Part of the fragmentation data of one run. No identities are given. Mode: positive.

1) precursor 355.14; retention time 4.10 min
109.0646	37
145.1011	32
147.0801	31
150.0546	40
157.1011	35
159.0801	30
159.1167	33
161.0958	35
173.0957	37
185.0955	31
187.1117	40
189.0907	45
191.1062	31
199.1116	34
203.1060	48
213.0906	30
217.1216	43
227.1077	33
229.1222	42
231.1013	58
245.1169	58
249.1096	33
255.1018	33
259.0951	32
263.1261	32
273.1116	70
273.1477	33
277.1072	30
291.1223	90
301.1065	48
309.1335	43
319.1174	100
319.1538	32
337.1290	91
338.1251	35
355.1365	73

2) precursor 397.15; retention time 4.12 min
109.0649	35
145.1008	30
157.1008	33
161.0960	31
173.0959	37
187.1115	32
191.0834	35
199.1113	36
201.0907	38
203.1058	34
213.0917	31
213.1263	30
217.0853	30
227.1071	51
231.1010	32
241.1220	38
245.1152	45
255.1008	38
269.1171	51
271.1325	41
273.1114	39
287.1273	67
297.1113	35
301.1071	30
305.1388	35
315.1221	91
315.1580	30
333.1333	100
343.1167	42
343.1538	35
351.1443	49
361.1285	95
361.1693	34
362.1253	30
379.1389	95
380.1326	31

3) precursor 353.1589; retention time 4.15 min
147.0801	26
157.1009	37
159.1164	27
163.0747	28
171.1165	31
173.0960	32
183.1169	27
187.1112	31
189.0905	27
199.1112	32
201.0902	36
201.1269	33
203.1063	26
215.1065	51
217.1212	33
229.0859	28
229.1215	44
243.1007	46
243.1370	40
245.1156	29
247.0958	27
261.1118	44
271.0966	35
271.1326	59
275.1289	28
289.1074	68
289.1432	84
299.1272	34
307.1180	45
307.1557	29
317.1020	40
317.1383	69
335.1138	58
335.1517	72
336.1466	33
353.1634	100

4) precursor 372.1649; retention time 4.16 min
89.0596	15
147.0803	11
157.1012	12
175.1116	11
187.1120	13
189.0908	12
203.1065	19
205.0851	10
217.0856	12
217.1218	13
227.1063	16
229.1220	18
231.1012	18
245.1166	24
247.1334	14
249.1118	15
255.1020	14
255.1378	10
263.1276	21
273.1116	42
273.1473	17
277.1065	15
291.0869	11
291.1220	59
291.1574	17
295.1163	11
301.1062	24
301.1417	16
309.0956	12
309.1324	43
319.1167	70
319.1536	31
337.0910	15
337.1275	100
337.1640	29
355.1382	49

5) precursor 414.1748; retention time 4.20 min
135.0803	22
161.0958	14
173.0959	16
203.1061	15
215.1057	13
217.1213	14
227.1067	17
241.1221	19
243.1016	14
243.1379	16
245.1171	14
259.1322	18
269.1166	21
271.1325	18
273.1121	21
287.1272	40
291.1222	15
297.1114	26
305.1377	24
315.1217	55
315.1586	26
317.1376	13
319.1173	19
333.0954	18
333.1325	74
337.1277	18
343.1166	32
343.1537	21
351.1438	45
361.0902	13
361.1272	74
361.1654	34
379.0995	18
379.1382	100
379.1761	24
397.1485	42

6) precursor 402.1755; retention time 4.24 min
103.0387	23
173.0958	16
187.1115	15
201.0910	15
215.1061	18
219.1009	15
229.1216	17
243.1010	14
257.1171	23
259.1330	14
261.1118	27
275.1273	35
277.1420	14
279.1221	16
285.1116	24
289.1069	15
293.1373	19
303.1216	56
303.1572	13
307.1166	21
321.0959	26
321.1324	67
325.1274	15
331.1163	40
331.1535	22
339.1063	14
339.1428	46
349.0905	17
349.1274	76
349.1642	25
367.1001	24
367.1379	100
367.1756	15
384.1916	19
385.1493	32
402.1761	14

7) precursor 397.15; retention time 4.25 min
109.0645	35
123.0799	31
159.0805	37
161.0960	33
173.0964	32
177.0902	31
187.1114	33
189.0908	36
201.1269	32
203.1064	30
215.1062	45
217.1222	32
227.1063	35
229.1225	32
231.1007	34
241.1222	43
245.1165	42
255.1009	33
259.1333	35
269.1165	51
271.1327	43
273.1116	41
287.1270	66
297.1115	45
297.1480	31
305.1382	37
315.1215	95
315.1582	41
333.1329	100
343.1185	47
343.1489	39
351.1440	45
361.1283	82
362.1267	35
379.1374	89
380.1339	37

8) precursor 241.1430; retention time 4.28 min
81.0699	10
85.0284	19
93.0697	11
95.0490	8
95.0854	8
99.0439	8
101.0232	77
107.0853	22
109.0647	17
111.0440	8
121.0646	14
121.1010	20
123.0802	15
123.1166	34
125.0961	12
135.0801	11
137.0961	9
139.0754	8
139.1114	10
149.0960	13
153.0909	7
163.0752	9
163.1115	12
165.0908	24
167.0701	11
177.0907	16
177.1270	8
181.0856	12
181.1216	9
183.1015	7
195.1012	17
205.0860	9
205.1220	17
223.0993	16
223.1327	100
241.1429	49

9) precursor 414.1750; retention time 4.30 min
99.0438	16
109.0646	16
125.0597	20
157.0860	20
199.1113	16
215.1065	17
227.1075	17
241.1225	18
245.1165	16
259.1321	16
269.1168	30
271.1325	20
273.1120	22
287.1273	37
289.1425	16
291.1218	15
297.1114	22
301.1068	15
305.1374	19
315.1220	57
315.1581	26
319.1168	22
333.0952	15
333.1324	68
333.1689	20
337.1272	17
343.1168	33
343.1542	20
351.1062	16
351.1438	48
361.1274	82
361.1656	33
379.0995	18
379.1383	100
379.1762	23
397.1478	46

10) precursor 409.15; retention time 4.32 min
95.0490	24
105.0696	24
123.0804	27
135.0798	24
145.1008	24
147.0807	24
157.1009	27
159.0801	25
173.0956	31
183.1166	25
185.0957	24
189.0903	28
213.0908	25
213.1263	28
215.1061	29
227.1073	24
229.1220	24
239.1062	29
255.1382	24
257.1170	36
271.1317	33
281.1166	36
285.1122	31
299.1269	47
301.1441	25
317.1385	35
327.1222	58
327.1588	27
345.1335	72
345.1697	27
363.1440	43
373.1245	54
373.1712	34
391.1360	73
391.1807	30
409.1479	100

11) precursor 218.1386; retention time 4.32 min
95.0854	9
97.0646	25
113.0959	12
115.0751	5
143.0700	4
155.1064	100
201.1117	12

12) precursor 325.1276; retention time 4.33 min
95.0491	32
109.0646	34
119.0854	38
123.0806	29
145.1008	42
147.0802	28
149.0957	29
151.0752	30
159.0805	39
159.1167	43
161.0958	40
171.1168	32
173.0960	51
175.1114	28
177.0910	40
187.1114	51
189.0904	32
191.1063	42
201.0903	44
203.1061	31
205.1224	33
215.1067	73
217.1216	39
219.1008	52
233.1165	56
243.1010	55
243.1370	29
247.0955	35
261.1108	100
261.1459	33
279.1209	68
289.1068	62
289.1430	52
307.1189	90
307.1564	42
325.1270	99

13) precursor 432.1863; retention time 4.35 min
83.0493	5
87.0441	100
89.0596	21
95.0488	8
113.0597	15
131.0703	16
133.0858	12
135.0802	6
139.0753	6
157.0860	6
163.0751	5
175.0967	9
217.1227	5
245.1172	6
273.1123	7
287.1273	12
291.1224	7
305.1017	5
305.1375	9
315.1222	12
319.1172	7
323.1116	6
333.1325	23
333.1693	5
337.1276	8
343.1180	6
351.1059	9
351.1433	20
361.1274	15
361.1650	6
369.1570	8
379.1381	28
397.1090	7
397.1505	23
414.1554	6
432.1816	5

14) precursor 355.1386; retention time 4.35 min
109.0649	29
119.0855	29
123.0804	30
135.0801	30
147.0803	31
157.1010	34
161.0957	32
171.1167	34
173.0954	37
175.1118	31
177.0907	33
187.1117	37
189.0906	35
199.1114	29
203.1064	59
205.1224	34
217.1221	42
227.1069	46
229.1207	40
231.1014	50
245.1160	75
247.1329	29
259.0958	32
263.1263	32
273.1118	91
273.1476	38
277.1071	29
291.1222	97
301.1065	43
301.1427	37
309.1298	44
319.1169	93
319.1537	52
320.1165	33
337.1288	100
355.1361	39

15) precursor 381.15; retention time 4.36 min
107.0851	28
109.0647	29
123.0804	28
143.0852	31
157.1009	46
159.0802	31
161.0957	31
171.1167	29
173.0958	44
187.1120	32
189.0908	29
197.0957	32
199.1109	32
201.0902	30
211.1117	31
213.1270	33
215.1062	37
225.1280	28
227.1069	30
229.1222	52
243.1386	40
253.1220	43
255.1378	33
257.1166	53
271.1324	72
281.1168	31
285.1118	32
289.1428	38
299.1270	98
303.1233	37
317.1386	91
327.1223	43
335.1494	46
345.1333	87
363.1445	100
381.1546	92

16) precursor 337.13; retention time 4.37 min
109.0646	21
119.0853	24
145.1011	28
157.1011	36
159.0804	21
159.1167	26
161.0959	24
171.1165	30
173.0959	29
175.1112	23
185.0960	27
185.1318	23
187.1114	27
189.0907	24
199.1115	29
203.1060	31
213.0912	23
213.1270	27
217.1218	31
227.1069	36
229.1223	23
231.1007	32
231.1365	24
245.1158	40
255.1005	24
255.1376	42
259.1306	27
273.1125	57
273.1479	42
291.1232	47
301.1079	33
301.1431	50
319.1191	63
319.1565	54
319.2080	25
337.1280	100

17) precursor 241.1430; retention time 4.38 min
81.0699	5
85.0283	16
93.0697	5
95.0853	4
101.0232	83
107.0853	13
109.0646	11
121.0646	9
121.1010	13
123.0802	8
123.1166	34
125.0959	9
135.0802	4
137.0958	4
139.0753	3
139.1115	7
147.0801	3
149.0595	4
149.0958	6
163.1115	4
165.0908	21
167.0700	6
167.1063	4
177.0907	4
181.0859	4
181.1215	4
195.1012	4
205.1221	7
223.0963	4
223.1326	100
241.1429	44

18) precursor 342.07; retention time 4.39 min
144.0567	5
158.0725	100
159.0802	80
160.0880	17
198.9749	14
204.0779	39
214.9699	11
236.9906	11
255.0010	3
261.1116	4
264.9855	6
279.1221	4
282.9956	73
289.1060	4
307.1167	8
324.1433	3
325.1273	5
342.0695	20

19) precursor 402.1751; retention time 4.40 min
103.0389	17
109.0646	14
187.1113	18
191.1061	14
203.1064	15
205.0862	15
215.1066	15
219.1005	17
229.1220	19
233.1165	18
243.0997	15
247.1324	15
257.1168	25
259.1328	21
261.1117	22
275.1270	33
279.1225	19
285.1115	34
289.1063	18
293.1377	20
303.1217	61
303.1574	18
307.1167	22
321.0962	18
321.1326	76
325.1268	23
331.1167	39
331.1537	25
339.1064	16
339.1433	47
349.1274	81
349.1648	29
367.1000	18
367.1381	100
367.1752	17
385.1483	33

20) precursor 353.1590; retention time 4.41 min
109.0645	33
145.1010	38
157.1009	42
159.0802	35
159.1166	33
171.1168	36
173.0956	41
177.0905	33
187.1116	41
189.0909	35
199.1111	35
201.0909	36
201.1277	37
203.1061	35
215.1064	52
229.1216	54
233.1165	37
243.1010	51
243.1374	60
245.1168	32
247.1318	33
261.1120	50
271.0969	40
271.1324	74
275.1275	32
289.1071	69
289.1430	95
299.1271	44
307.1173	48
307.1550	39
317.1010	46
317.1384	80
335.1122	65
335.1500	100
336.1472	31
353.1600	98

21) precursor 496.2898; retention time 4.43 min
95.0491	4
114.0912	13
138.0912	10
140.1067	3
159.0804	5
219.1009	5
237.1114	14
442.2601	3
460.2683	32
478.2795	100

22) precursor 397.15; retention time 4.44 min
83.0492	34
109.0645	45
119.0854	34
145.1011	36
147.0804	37
157.1010	39
159.0802	34
173.0963	46
185.0957	38
189.0909	38
199.1116	46
201.0904	38
203.1058	47
215.1068	42
217.1215	36
227.1067	44
229.1217	41
241.1225	55
243.1379	38
245.1176	39
255.1367	34
259.1320	44
269.1173	48
273.1119	49
287.1273	71
315.1218	96
315.1585	57
319.1170	40
333.1330	93
343.1187	45
343.1484	38
361.1249	100
361.1694	44
362.1248	37
379.1394	99
397.1458	66

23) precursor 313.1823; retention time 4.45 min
79.0542	10
81.0699	17
83.0855	9
91.0541	9
93.0697	13
95.0854	18
97.0105	29
105.0698	13
107.0854	13
109.1011	16
111.0261	33
113.0418	23
115.0575	13
119.0854	14
121.1010	12
123.1166	17
125.0419	12
131.0854	17
133.1010	13
141.0366	43
145.1010	22
147.1167	9
157.0316	33
159.0473	20
159.1166	12
181.1041	10
191.1061	11
201.1633	12
209.0992	10
227.1097	14
235.1515	14
249.1109	11
249.1673	11
277.1661	10
295.1725	43
313.1828	100

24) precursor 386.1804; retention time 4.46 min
107.0852	12
135.0805	13
189.0907	16
199.1115	13
203.1065	12
215.1072	13
217.1220	15
231.1011	15
231.1369	12
241.1217	20
243.1379	17
245.1171	24
259.0980	12
259.1325	41
261.1473	13
263.1275	13
269.1170	19
273.1112	17
277.1105	14
277.1415	17
287.1270	50
291.1220	19
305.1010	25
305.1374	63
309.1323	16
315.1218	33
315.1583	16
323.1114	28
323.1483	39
333.0953	20
333.1324	75
333.1690	20
351.1059	34
351.1434	100
369.1153	18
369.1538	47

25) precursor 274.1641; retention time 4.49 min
83.0855	7
111.0802	6
153.0907	20
169.1220	14
193.1219	6
211.1326	100
221.1171	4
239.1277	6

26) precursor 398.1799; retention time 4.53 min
171.1164	13
187.1116	12
201.0898	12
211.1121	12
215.1058	17
229.1217	16
243.1372	18
253.1222	14
255.1365	12
257.1165	18
271.1325	30
273.1457	14
275.1269	17
281.1156	12
289.1426	24
299.1269	42
303.1218	16
317.1014	19
317.1377	72
317.1743	14
321.1333	14
327.1216	24
327.1586	13
334.1327	12
335.1109	16
335.1482	42
345.1326	64
345.1699	25
363.1056	26
363.1433	100
363.1807	18
380.1274	19
380.1762	14
381.1158	15
381.1539	71
398.1769	25

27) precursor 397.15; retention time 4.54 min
95.0490	39
121.0646	32
123.0802	36
126.0910	36
135.0803	32
147.0802	36
157.1009	34
161.0958	35
171.1163	33
173.0956	39
177.0911	33
187.1113	42
203.1068	30
215.1064	37
217.1216	33
227.1065	40
231.1001	31
241.1223	39
245.1168	35
259.1326	42
269.1169	59
271.1326	37
273.1116	41
287.1272	50
297.1116	35
305.1382	35
315.1217	91
315.1583	51
333.1325	97
343.1527	35
351.1424	50
361.1274	84
361.1648	45
362.1265	36
379.1353	100
380.1318	32

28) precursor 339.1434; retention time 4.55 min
105.0697	28
107.0854	29
119.0855	30
133.1011	30
145.1008	35
147.0803	28
157.1009	31
159.1166	35
161.0961	29
171.1163	33
173.0957	42
175.1119	29
177.0906	30
187.1113	55
191.1062	30
201.0898	28
201.1272	38
203.1060	28
213.1268	31
215.1066	48
217.1222	28
229.1218	67
231.1374	29
233.1161	43
247.1323	44
257.1166	61
257.1528	29
261.1097	29
275.1275	80
285.1142	31
293.1382	52
295.1723	43
303.1223	66
303.1586	36
321.1341	100
339.1435	89

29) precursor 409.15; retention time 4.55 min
83.0493	29
95.0489	37
105.0697	58
109.0647	34
111.0438	33
135.0805	27
145.1010	26
147.0803	26
153.0545	43
183.1168	26
211.1116	29
213.1268	28
215.1060	28
227.1069	25
241.1211	29
243.1368	25
255.1377	27
257.1168	29
271.1325	33
285.1125	27
285.1481	30
299.1271	44
299.1636	28
303.1220	26
317.1381	36
327.1219	56
327.1586	36
345.1327	69
345.1702	33
355.1539	26
363.1419	44
373.1247	42
373.1683	45
391.1347	72
391.1797	33
409.1472	100

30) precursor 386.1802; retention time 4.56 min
157.1008	11
161.0964	12
171.1172	11
187.1118	12
199.1113	12
217.1220	17
219.1012	13
227.1067	12
231.1012	12
231.1372	14
233.1169	11
241.1214	16
243.1371	15
245.1172	18
259.0968	11
259.1324	30
263.1272	12
269.1165	15
273.1114	13
277.1069	12
277.1429	19
287.1273	47
289.1422	11
291.1221	16
305.1012	20
305.1376	58
315.1220	31
315.1583	12
323.1116	22
323.1483	36
333.1324	65
333.1693	18
351.1060	25
351.1434	100
369.1160	15
369.1540	42
